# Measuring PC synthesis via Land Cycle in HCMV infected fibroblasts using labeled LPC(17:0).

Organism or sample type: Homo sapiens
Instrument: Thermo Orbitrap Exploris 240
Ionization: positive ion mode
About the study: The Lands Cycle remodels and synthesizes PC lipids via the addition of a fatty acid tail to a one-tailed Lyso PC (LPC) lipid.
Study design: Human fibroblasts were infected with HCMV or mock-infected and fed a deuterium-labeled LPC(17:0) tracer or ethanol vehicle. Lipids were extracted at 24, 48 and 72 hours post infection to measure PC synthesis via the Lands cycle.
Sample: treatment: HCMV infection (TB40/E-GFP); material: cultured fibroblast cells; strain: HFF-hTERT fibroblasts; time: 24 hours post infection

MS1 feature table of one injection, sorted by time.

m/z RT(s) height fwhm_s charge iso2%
313.205 335 1.1e5 6 - -
641.404 335 1.0e5 4 - -
380.352 335 7.8e4 44 - -
368.389 335 7.7e4 4 - -
706.501 335 7.1e4 8 - -
430.274 335 5.8e4 4 - -
343.321 336 3.9e5 5 1 -
461.363 336 2.3e5 4 2 -
386.399 336 1.4e5 6 - -
386.344 336 8.0e4 4 - -
508.376 336 7.9e4 13 - -
311.179 336 6.8e4 6 - -
594.413 336 6.3e4 15 - -
454.374 336 6.2e4 3 - -
451.301 336 6.3e5 5 1 -
385.312 336 5.9e5 5 1 -
376.342 336 5.2e5 5 1 -
406.298 336 4.0e5 4 1 98
460.436 336 3.4e5 5 1 -
747.590 336 3.2e5 3 1 -
450.304 336 2.8e5 5 1 42
767.635 336 2.5e5 6 1 -
773.587 336 2.2e5 3 - -
741.639 336 2.1e5 4 - -
469.311 336 2.0e5 5 - -
423.308 336 1.9e5 6 - -
421.309 336 1.8e5 5 - -
384.316 336 1.7e5 5 - -
249.258 336 1.6e5 4 - -
812.713 336 1.5e5 4 - -
714.622 336 1.4e5 3 1 -
708.480 336 1.3e5 6 1 -
423.268 336 1.2e5 5 - -
495.308 336 1.2e5 5 - -
384.328 336 1.0e5 3 - -
445.349 336 9.9e4 4 - -
764.605 336 9.6e4 3 - -
429.319 336 9.6e4 6 - -
213.185 336 7.9e4 6 - -
528.479 336 7.9e4 4 - -
485.436 336 7.8e4 5 - -
363.253 336 6.3e4 29 - -
826.729 337 6.3e5 4 1 -
425.304 337 4.8e5 5 1 -
397.271 337 4.3e5 5 - -
486.432 337 3.0e5 5 1 -
765.601 337 2.9e5 4 1 -
722.551 337 2.6e5 6 2 -
416.354 337 2.4e5 6 1 38
444.385 337 2.3e5 5 - -
446.345 337 2.2e5 5 1 -
443.268 337 2.1e5 5 1 -
449.341 337 2.1e5 6 1 -
439.350 337 1.8e5 3 2 -
428.279 337 1.7e5 5 - -
449.285 337 1.7e5 5 - -
798.716 337 1.5e5 4 - -
746.594 337 1.3e5 3 - -
473.283 337 1.3e5 4 - -
468.315 337 1.3e5 4 - -
377.215 337 1.2e5 12 - -
769.572 337 1.2e5 3 - -
502.446 337 9.7e4 5 - -
399.327 337 8.8e4 6 - -
494.311 337 8.6e4 5 - -
367.336 337 8.2e4 5 - -
608.428 337 7.3e4 6 - -
906.258 337 6.9e4 7 - -
439.319 337 6.8e4 4 - -
511.255 337 6.4e4 6 - -
537.191 337 5.8e4 4 - -
771.573 338 5.5e5 4 1 -
688.499 338 1.9e5 4 1 -
424.307 338 1.1e5 4 - -
465.250 338 9.9e4 6 - -
761.218 338 9.8e4 26 1 -
664.585 338 9.4e4 5 - -
466.275 338 8.6e4 3 - -
503.107 338 8.3e4 8 - -
439.256 338 7.9e4 5 - -
443.389 338 7.8e4 3 - -
568.191 338 7.6e4 3 - -
425.174 338 7.3e4 7 - -
591.459 338 7.2e4 8 - -
625.236 338 6.5e4 39 - -
441.373 338 6.0e4 14 - -
751.572 339 2.4e5 5 2 -
332.292 339 9.6e4 4 - -
420.233 339 6.0e4 11 - -
700.252 339 6.0e4 33 - -
368.425 340 4.3e5 7 1 -
483.347 340 1.3e5 31 1 -
718.501 340 1.3e5 9 - -
742.501 340 1.1e5 8 1 -
750.527 340 8.7e4 6 - -
693.613 340 8.5e4 10 1 -
578.418 340 6.7e4 9 - -
772.613 341 6.3e5 4 1 11
780.593 341 1.5e5 4 2 -
677.582 341 1.2e5 6 1 -
492.426 341 8.1e4 20 - -
825.676 341 3.4e5 5 1 -
524.394 341 5.8e4 7 - -
486.415 342 1.9e5 4 1 -
385.295 342 1.9e5 4 - -
407.277 342 1.7e5 4 - -
327.227 342 1.1e5 5 - -
525.172 342 6.2e4 3 - -
728.588 343 5.3e5 4 1 -
321.210 343 8.1e4 5 - -
389.198 343 6.7e4 4 - -
457.185 343 6.5e4 5 - -
411.308 343 6.4e4 7 - -
394.347 344 1.6e5 10 1 -
441.355 344 1.6e5 4 - -
809.614 344 1.2e5 6 2 -
883.718 345 3.5e5 5 1 17
423.323 345 2.8e5 5 1 -
419.373 345 6.7e4 3 - -
684.561 345 3.8e5 4 1 -
372.257 345 2.4e5 5 1 -
336.326 346 2.4e5 6 1 -
400.415 346 1.0e5 4 - -
480.441 346 9.5e4 6 - -
838.634 346 7.5e4 4 - -
240.269 347 4.0e5 12 1 -
622.444 347 1.3e5 9 1 -
494.360 347 6.1e4 6 - -
640.535 348 2.8e5 4 1 -
941.760 348 2.0e5 5 1 17
474.379 348 8.5e4 16 - -
867.655 348 7.2e4 5 2 -
417.274 349 2.6e5 8 1 29
674.504 349 1.3e5 7 1 -
383.316 349 7.4e4 5 - -
540.535 349 6.3e4 13 - -
412.319 349 5.9e4 8 - -
496.413 350 7.7e4 12 - -
324.326 350 6.4e4 5 - -
596.509 351 2.3e5 4 - -
648.459 351 1.3e5 7 1 -
999.801 351 1.1e5 4 1 -
524.395 351 6.1e4 3 - -
519.488 352 1.5e5 2 - -
807.550 352 1.3e5 10 - -
798.587 353 6.2e5 4 1 21
429.240 353 5.5e5 6 1 -
490.389 353 4.7e5 6 1 -
435.322 353 4.3e5 6 1 -
1169.714 353 3.0e5 4 1 31
261.148 353 2.3e5 4 - -
266.284 353 2.2e5 10 1 -
1191.696 353 1.6e5 4 1 26
833.566 353 1.3e5 5 1 -
422.326 353 7.6e4 7 - -
481.254 353 6.3e4 5 - -
809.547 353 6.2e4 7 - -
464.373 354 5.0e5 6 1 -
491.457 354 2.5e5 3 - -
783.573 354 1.0e5 6 1 -
436.342 354 9.1e4 10 - -
732.554 354 8.9e4 22 - -
522.428 354 7.0e4 11 - -
472.436 355 4.8e5 5 1 -
1356.800 355 2.7e5 4 1 30
1378.782 355 2.5e5 3 1 -
476.394 355 2.5e5 5 1 -
393.297 355 2.4e5 6 1 -
401.341 355 2.3e5 7 1 -
443.290 355 1.7e5 8 1 23
700.885 355 1.7e5 2 1 -
552.483 355 1.6e5 4 - -
425.378 355 1.6e5 8 1 -
259.190 355 1.4e5 5 - -
814.603 355 1.2e5 4 1 -
722.532 355 1.1e5 5 1 -
383.331 355 1.0e5 7 - -
438.334 355 9.0e4 9 - -
560.488 355 8.9e4 6 - -
746.533 355 8.5e4 10 - -
504.462 355 7.8e4 6 - -
737.624 355 7.2e4 3 - -
819.558 355 6.8e4 6 - -
514.395 355 6.5e4 7 - -
758.569 355 6.4e4 21 - -
345.336 355 3.4e5 4 - -
757.595 355 1.6e5 3 - -
425.324 355 1.0e5 7 - -
458.420 355 9.0e4 3 - -
402.358 355 8.0e4 8 - -
481.365 355 7.1e4 7 - -
420.369 355 6.3e4 5 - -
414.430 356 3.7e5 5 1 -
571.397 356 2.9e5 4 1 -
369.352 356 1.1e5 6 - -
620.492 356 9.4e4 6 - -
566.441 356 8.6e4 4 - -
396.420 356 7.8e4 5 - -
760.607 356 6.5e4 3 - -
662.172 356 6.3e4 5 - -
862.624 357 1.7e5 2 - -
795.666 357 1.5e5 5 1 -
579.350 357 1.4e5 4 - -
1197.684 358 4.2e5 4 1 27
599.346 358 2.0e5 4 2 -
642.210 358 1.7e5 4 1 -
1201.698 358 1.4e5 3 1 -
610.337 358 1.2e5 3 - -
1191.668 358 1.2e5 4 1 -
700.572 358 8.9e4 3 - -
1223.681 358 8.8e4 3 - -
607.328 358 6.5e4 3 - -
510.389 359 9.5e4 4 - -
752.515 359 8.0e4 4 - -
448.269 359 5.7e4 5 - -
386.272 359 3.4e5 4 1 -
647.512 359 6.4e4 7 - -
889.498 360 4.9e5 6 1 -
489.313 360 3.3e5 16 - -
853.707 360 3.2e5 5 1 -
911.479 360 2.4e5 4 1 -
996.645 360 2.0e5 3 1 -
962.676 360 2.0e5 5 1 -
385.274 360 1.9e5 5 - -
867.515 360 1.5e5 4 1 -
774.563 360 1.4e5 8 - -
427.368 360 8.9e4 6 - -
749.551 360 7.8e4 6 - -
391.228 360 7.4e4 4 - -
699.254 360 7.2e4 6 - -
409.329 361 2.0e5 4 - -
967.632 361 1.7e5 6 1 27
369.336 361 1.2e5 4 - -
464.264 361 9.1e4 20 - -
407.313 361 6.9e4 8 - -
409.162 361 6.8e4 17 - -
303.305 362 4.0e5 4 1 -
519.488 362 3.4e5 4 1 -
323.225 362 2.1e5 5 - -
383.283 362 2.0e5 5 - -
391.213 362 1.9e5 5 - -
329.243 362 1.8e5 5 - -
376.298 362 1.8e5 4 - -
975.744 362 1.8e5 4 - -
697.657 362 1.8e5 3 - -
607.497 362 1.6e5 3 - -
750.600 362 1.5e5 4 1 -
621.629 362 1.4e5 6 - -
629.478 362 1.3e5 3 - -
397.415 362 1.1e5 7 - -
429.373 362 1.1e5 4 - -
708.488 362 1.1e5 3 - -
697.466 362 1.0e5 4 - -
622.632 362 9.9e4 6 - -
341.236 362 8.9e4 4 - -
527.188 362 8.4e4 10 - -
397.230 362 7.6e4 3 - -
465.355 362 7.4e4 21 - -
841.497 362 6.8e4 6 - -
458.305 362 6.5e4 4 - -
506.339 362 5.9e4 12 - -
878.779 363 3.1e5 5 1 17
1156.738 363 2.4e5 4 - -
593.598 363 2.2e5 5 1 -
282.279 363 1.3e5 5 - -
490.316 363 1.3e5 19 - -
459.201 363 1.2e5 7 - -
425.446 363 1.1e5 7 - -
296.295 363 9.9e4 5 - -
419.262 363 9.8e4 14 - -
606.449 363 9.0e4 7 1 -
268.263 363 8.8e4 6 - -
254.284 363 6.4e4 12 - -
772.548 363 6.2e4 18 - -
240.232 363 6.2e4 4 - -
433.250 363 5.8e4 16 - -
911.749 364 2.7e5 5 1 -
836.542 364 1.3e5 7 1 -
254.248 364 1.1e5 4 - -
860.542 364 1.0e5 5 1 -
405.300 364 7.5e4 10 - -
900.761 364 7.1e4 3 - -
865.498 364 6.6e4 5 - -
385.346 364 2.1e5 5 1 -
546.488 364 1.1e5 16 1 -
891.510 364 1.0e5 13 - -
476.410 364 7.8e4 3 - -
760.548 364 7.7e4 7 1 -
367.336 364 7.3e4 6 - -
523.300 364 6.7e4 5 - -
621.387 364 6.7e4 4 - -
720.517 364 5.9e4 21 - -
579.402 365 6.0e5 5 1 -
931.718 365 2.5e5 3 1 -
425.339 365 2.0e5 4 - -
886.558 365 1.9e5 5 1 22
541.446 365 1.9e5 7 1 -
640.551 365 1.8e5 6 1 -
585.483 365 1.4e5 7 1 -
969.791 365 1.4e5 6 1 -
426.342 365 1.2e5 5 - -
953.704 365 1.1e5 7 1 -
750.564 365 1.1e5 9 - -
1103.867 365 8.6e4 3 - -
542.426 365 7.9e4 20 - -
363.157 365 7.6e4 44 - -
590.433 365 6.4e4 15 - -
648.405 365 6.0e4 6 - -
225.196 365 6.0e4 25 - -
425.362 366 4.6e5 7 1 -
1022.661 366 2.0e5 4 1 -
673.527 366 1.8e5 7 1 -
674.504 366 1.3e5 6 1 -
631.415 366 9.2e4 7 - -
1044.643 366 8.2e4 4 1 -
776.579 367 4.6e5 7 1 12
533.504 367 1.5e5 3 - -
650.475 367 7.1e4 6 - -
377.196 367 6.2e4 30 - -
719.569 368 1.9e5 7 1 -
812.542 368 1.7e5 10 1 -
817.498 368 1.6e5 4 1 -
371.101 368 6.2e4 18 - -
818.589 368 6.2e4 12 - -
839.480 368 5.8e4 7 - -
862.558 368 9.8e4 7 1 -
1027.833 368 7.9e4 6 1 -
887.692 369 2.7e5 2 1 -
514.387 369 6.5e4 7 - -
934.639 370 1.6e5 7 1 30
1010.661 370 1.1e5 4 1 -
661.528 370 6.6e4 8 - -
1244.783 371 1.6e5 4 1 -
385.274 372 2.3e5 5 1 -
679.598 372 1.1e5 6 1 -
922.652 372 7.2e4 5 1 -
865.495 373 4.8e5 5 1 14
821.532 373 4.1e5 5 1 -
339.289 373 2.7e5 7 - -
268.300 373 1.3e5 16 1 -
750.564 373 1.2e5 11 1 -
933.482 373 1.1e5 4 1 -
445.305 373 1.0e5 10 1 36
400.288 373 2.5e5 4 1 -
803.521 373 1.4e5 7 1 -
226.253 373 7.0e4 5 - -
1040.672 374 5.4e5 4 1 18
1062.654 374 2.8e5 4 1 24
843.665 374 2.5e5 3 1 -
431.179 374 1.5e5 4 1 -
790.558 374 1.3e5 34 1 -
795.514 374 1.0e5 6 1 -
478.410 374 9.0e4 11 - -
507.366 375 4.2e5 14 - -
441.298 375 4.0e5 20 1 -
1181.751 375 3.3e5 4 1 24
1203.733 375 1.7e5 4 1 33
721.585 375 7.4e4 5 - -
888.574 375 6.4e4 4 - -
288.922 375 6.4e4 32 - -
357.300 375 6.0e4 5 - -
544.457 376 8.0e4 14 - -
524.444 376 6.2e4 16 - -
520.436 377 5.2e5 16 1 -
341.268 377 2.2e5 14 - -
716.229 377 1.7e5 5 1 41
506.420 377 1.2e5 19 1 -
814.559 377 8.0e4 10 1 -
775.567 377 7.4e4 30 - -
664.536 377 6.5e4 3 - -
421.329 378 1.8e5 4 1 -
840.574 378 1.6e5 5 1 -
717.554 378 1.5e5 8 1 -
399.347 378 1.0e5 5 - -
846.533 378 7.5e4 12 - -
722.533 378 7.5e4 11 - -
500.467 378 7.0e4 3 - -
670.241 378 6.9e4 3 - -
676.491 378 6.7e4 11 - -
1047.802 378 6.6e4 4 - -
864.574 378 2.3e5 5 1 -
869.529 378 1.5e5 5 1 -
799.640 378 1.4e5 5 1 -
900.558 378 9.9e4 5 1 -
852.558 378 8.5e4 6 1 -
905.514 378 6.1e4 6 1 -
786.564 378 5.8e4 7 1 -
881.514 379 2.6e5 5 1 -
504.426 379 1.5e5 5 1 -
575.503 379 1.1e5 7 1 -
857.514 379 9.6e4 6 1 -
903.495 379 8.7e4 4 - -
1090.666 380 4.0e5 4 1 17
876.558 380 2.5e5 5 1 -
599.503 380 2.4e5 5 1 -
1062.632 380 1.5e5 3 - -
859.532 380 1.2e5 4 1 -
1068.685 380 1.2e5 4 - -
1125.798 380 7.3e4 4 - -
342.272 380 5.9e4 13 - -
